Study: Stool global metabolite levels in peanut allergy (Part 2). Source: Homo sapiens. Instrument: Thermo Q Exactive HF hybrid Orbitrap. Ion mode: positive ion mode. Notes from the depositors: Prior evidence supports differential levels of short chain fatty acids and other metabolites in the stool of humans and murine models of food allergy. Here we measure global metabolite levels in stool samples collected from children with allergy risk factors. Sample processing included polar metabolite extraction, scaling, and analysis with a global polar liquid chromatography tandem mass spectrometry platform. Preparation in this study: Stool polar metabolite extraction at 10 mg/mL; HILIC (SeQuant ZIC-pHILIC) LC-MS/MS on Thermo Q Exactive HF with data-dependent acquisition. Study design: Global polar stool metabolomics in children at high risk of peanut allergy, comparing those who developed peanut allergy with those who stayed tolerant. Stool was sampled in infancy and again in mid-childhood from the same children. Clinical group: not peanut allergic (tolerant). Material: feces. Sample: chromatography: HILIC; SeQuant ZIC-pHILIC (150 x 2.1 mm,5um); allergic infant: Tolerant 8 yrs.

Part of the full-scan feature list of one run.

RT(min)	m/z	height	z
0.16	131.1184	3.1e5	-
0.16	354.2836	3.0e5	1
0.16	235.1147	1.3e5	1
0.16	195.1232	1.1e5	-
0.18	168.1234	1.7e5	-
0.18	151.0969	1.6e5	-
0.18	207.1598	1.4e5	-
0.24	123.0558	2.3e5	-
0.27	128.0712	1.3e5	-
0.81	338.3424	1.4e5	-
0.90	86.0971	1.9e5	-
1.31	86.0971	1.6e5	-
1.43	338.3422	1.5e5	-
1.45	86.0971	1.6e5	-
1.55	81.0535	1.9e5	-
1.75	86.0971	1.5e5	-
1.77	338.3409	1.8e5	-
1.88	86.0971	1.4e5	-
2.01	112.0875	1.1e5	-
2.08	168.9463	6.4e5	-
2.08	338.3412	1.7e5	1
2.10	152.1284	3.4e5	1
2.10	90.0556	2.4e5	-
2.10	180.1598	1.5e5	-
2.12	86.0971	1.4e5	-
2.21	90.0556	2.1e5	-
2.23	146.9805	6.3e5	-
2.41	139.0181	4.7e5	-
2.52	86.0971	1.4e5	-
2.54	163.1331	4.4e5	1
2.56	90.0556	1.9e5	-
2.61	234.0776	4.7e5	1
2.63	171.1131	6.5e5	-
2.63	338.3422	1.4e5	-
2.78	371.3174	1.8e5	1
2.81	371.3148	2.0e5	1
2.83	300.1997	2.2e5	2
2.83	388.3410	1.6e5	1
2.83	388.3438	1.5e5	1
2.86	300.1983	1.8e5	2
2.89	288.2543	2.4e5	-
2.89	547.3284	2.2e5	-
2.89	271.2262	1.5e5	-
2.89	354.2626	1.2e5	-
2.91	328.2484	3.7e5	1
2.91	551.3578	3.2e5	1
2.91	318.3011	3.1e5	1
2.91	281.2476	2.1e5	-
2.91	283.2634	1.9e5	1
2.91	288.2528	1.8e5	-
2.91	344.2812	1.6e5	-
2.91	300.2627	1.6e5	-
2.91	271.2279	1.6e5	-
2.91	394.2878	1.4e5	-
2.91	354.2657	1.2e5	-
2.91	307.2163	1.2e5	-
2.91	325.2729	1.1e5	-
2.93	551.3625	3.7e5	1
2.93	303.2327	3.1e5	1
2.93	276.2174	2.6e5	-
2.93	323.2588	2.2e5	1
2.93	524.3931	1.7e5	1
2.93	312.2536	1.6e5	-
2.93	305.2488	1.5e5	-
2.93	327.0085	1.3e5	-
2.93	305.2472	1.3e5	-
2.93	344.2784	1.2e5	-
2.93	522.3823	1.2e5	-
2.93	465.3601	1.1e5	-
2.93	552.3583	1.1e5	-
2.93	338.2705	1.1e5	-
2.93	286.2391	1.1e5	-
2.93	341.2677	1.0e5	-
2.95	272.2014	4.7e5	1
2.95	331.2664	2.9e5	-
2.95	315.2540	2.7e5	-
2.95	550.3450	2.0e5	-
2.95	334.2947	1.8e5	-
2.95	491.3733	1.8e5	-
2.95	425.2921	1.4e5	-
2.95	329.0068	1.3e5	-
2.95	307.2184	1.3e5	-
2.95	465.3556	1.1e5	-
2.98	149.0239	4.1e5	-
2.98	498.3817	3.8e5	1
2.98	388.1825	3.4e5	-
2.98	315.2524	3.1e5	-
2.98	321.2431	3.1e5	-
2.98	251.2010	3.0e5	1
2.98	267.1228	2.4e5	-
2.98	524.3983	2.1e5	1
2.98	526.4092	2.0e5	-
2.98	105.0705	1.8e5	-
2.98	319.2259	1.6e5	1
2.98	225.1852	1.6e5	-
2.98	500.3979	1.5e5	-
2.98	333.2815	1.3e5	-
2.98	452.3354	1.3e5	-
2.98	283.2639	1.3e5	-
2.98	354.2865	1.2e5	-
2.98	286.2372	1.2e5	-
2.98	534.3494	1.2e5	-
2.98	553.4133	1.1e5	1
3.01	317.2691	6.3e5	1
3.01	288.1055	6.1e5	1
3.01	463.3427	3.4e5	1
3.01	246.0984	3.0e5	-
3.01	334.2966	1.8e5	-
3.01	269.2106	1.7e5	-
3.01	318.2715	1.5e5	-
3.01	522.3774	1.4e5	-
3.01	341.2706	1.3e5	-
3.01	570.4351	1.3e5	-
3.01	499.3811	1.1e5	-
3.01	236.1131	1.1e5	-
3.01	327.0099	1.1e5	-
3.03	313.2378	6.3e5	1
3.03	210.1354	3.1e5	-
3.03	535.3989	1.9e5	-
3.03	510.3470	1.1e5	-
3.06	194.1403	2.4e5	-
3.06	481.3501	2.2e5	-
3.06	494.3462	1.8e5	-
3.06	275.2018	1.2e5	-
3.06	118.0656	1.2e5	-
3.06	258.2072	1.1e5	-
3.10	498.3767	3.4e5	-
3.10	496.3662	3.3e5	1
3.10	267.1954	3.1e5	-
3.10	347.2319	2.7e5	1
3.10	256.1699	1.9e5	-
3.10	371.2603	1.8e5	-
3.10	269.2121	1.6e5	-
3.10	509.3873	1.5e5	-
3.10	255.1602	1.3e5	-
3.10	247.1683	1.2e5	-
3.10	457.2797	1.1e5	-
3.12	444.3316	5.5e5	-
3.12	507.3705	4.9e5	1
3.12	470.3462	4.4e5	-
3.12	542.4041	2.9e5	-
3.12	496.3613	2.9e5	-
3.12	219.1383	2.8e5	-
3.12	437.3275	2.3e5	-
3.12	481.3547	2.2e5	1
3.12	455.3343	2.1e5	-
3.12	371.2576	2.0e5	-
3.12	796.5700	2.0e5	-
3.12	472.3656	2.0e5	-
3.12	347.2341	1.7e5	-
3.12	109.1017	1.6e5	-
3.12	473.3648	1.5e5	-
3.12	440.2984	1.5e5	-
3.12	95.0862	1.5e5	-
3.12	527.3970	1.5e5	-
3.12	466.3199	1.4e5	-
3.15	422.2452	6.1e5	1
3.15	203.1214	4.8e5	-
3.15	389.2690	4.6e5	1
3.15	507.3677	4.6e5	1
3.15	468.3348	4.4e5	-
3.15	540.3926	4.0e5	1
3.15	470.3499	3.8e5	1
3.15	249.1853	3.5e5	-
3.15	591.3175	3.4e5	-
3.15	311.2223	3.3e5	-
3.15	195.1383	3.2e5	-
3.15	542.4086	3.1e5	-
3.15	409.2933	3.0e5	-
3.15	202.1230	2.9e5	-
3.15	370.2064	2.6e5	-
3.15	420.1917	2.3e5	-
3.15	489.3561	2.2e5	-
3.15	243.1276	2.2e5	-
3.15	305.2125	2.1e5	-
3.15	477.3189	2.1e5	-
3.15	169.1226	1.8e5	-
3.15	379.2472	1.8e5	-
3.15	516.3918	1.7e5	-
3.15	521.3444	1.6e5	-
3.15	494.3512	1.5e5	-
3.15	538.3784	1.5e5	-
3.15	286.1427	1.4e5	-
3.15	236.1284	1.3e5	-
3.15	216.1612	1.2e5	-
3.15	650.3996	1.2e5	2
3.15	295.1810	1.1e5	-
3.15	503.3402	1.1e5	-
3.15	205.1590	1.1e5	-
3.15	294.2143	1.0e5	-
3.18	302.1748	6.4e5	1
3.18	525.3780	6.0e5	1
3.18	512.3609	5.6e5	1
3.18	241.1799	4.8e5	1
3.18	389.2701	4.5e5	1
3.18	88.0221	4.4e5	-
3.18	495.3339	4.2e5	1
3.18	420.2299	3.5e5	-
3.18	451.3067	3.3e5	-
3.18	540.3875	3.3e5	1
